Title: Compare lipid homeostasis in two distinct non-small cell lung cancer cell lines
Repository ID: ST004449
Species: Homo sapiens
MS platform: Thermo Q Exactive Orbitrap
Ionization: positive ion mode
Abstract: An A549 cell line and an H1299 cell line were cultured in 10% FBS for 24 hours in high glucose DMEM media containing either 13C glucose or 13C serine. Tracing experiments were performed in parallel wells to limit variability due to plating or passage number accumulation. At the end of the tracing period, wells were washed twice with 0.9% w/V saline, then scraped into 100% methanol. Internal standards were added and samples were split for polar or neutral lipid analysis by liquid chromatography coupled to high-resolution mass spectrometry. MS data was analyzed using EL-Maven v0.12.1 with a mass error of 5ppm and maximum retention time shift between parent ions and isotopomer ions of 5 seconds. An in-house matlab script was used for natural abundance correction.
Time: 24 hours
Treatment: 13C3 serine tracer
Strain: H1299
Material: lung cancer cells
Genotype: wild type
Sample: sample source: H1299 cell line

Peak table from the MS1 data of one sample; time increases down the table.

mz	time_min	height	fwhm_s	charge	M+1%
864.8385	18.14	7.4e5	57	-	-
898.7713	18.14	4.4e5	14	-	-
948.7400	18.14	2.1e5	13	1	56
938.8660	18.14	2.0e5	238	1	45
673.5894	18.15	9.0e5	21	1	49
874.8261	18.15	1.5e5	29	-	-
505.4978	18.17	1.9e5	9	1	34
669.6375	18.18	6.3e5	21	-	-
654.6396	18.18	2.1e5	9	1	50
877.8365	18.18	1.7e5	29	-	-
899.7747	18.19	2.6e5	14	-	-
663.6291	18.19	1.5e5	13	1	48
865.7967	18.21	4.7e5	29	-	-
600.5562	18.22	2.0e5	12	1	39
873.8231	18.22	1.9e5	27	-	-
863.7899	18.23	4.2e5	29	-	-
876.8331	18.23	1.5e5	29	-	-
866.7994	18.26	2.6e5	26	-	-
1425.9788	18.26	1.8e5	12	1	99
862.7865	18.27	7.3e5	28	-	-
1442.0123	18.27	1.7e5	12	1	94
1002.7894	18.28	4.6e5	14	1	67
727.6213	18.28	2.7e5	9	-	-
1403.9971	18.28	2.6e5	12	1	80
1429.3901	18.28	2.0e5	12	1	46
864.7936	18.28	1.8e5	30	-	-
722.6659	18.29	1.2e6	9	1	50
1425.3934	18.32	5.5e5	12	1	120
687.6284	18.32	4.0e5	9	1	44
1424.3926	18.32	3.9e5	12	-	-
783.7270	18.35	4.6e5	21	-	-
563.5762	18.37	2.4e5	13	1	41
782.7236	18.38	9.4e5	21	-	-
784.7302	18.38	1.5e5	18	-	-
919.8518	18.41	2.1e5	39	-	-
1481.0317	18.41	1.6e5	14	1	47
873.7764	18.42	1.8e5	19	-	-
1480.0279	18.46	1.9e5	13	-	-
958.8805	18.48	1.2e6	57	-	-
1074.8960	18.48	6.8e5	276	-	-
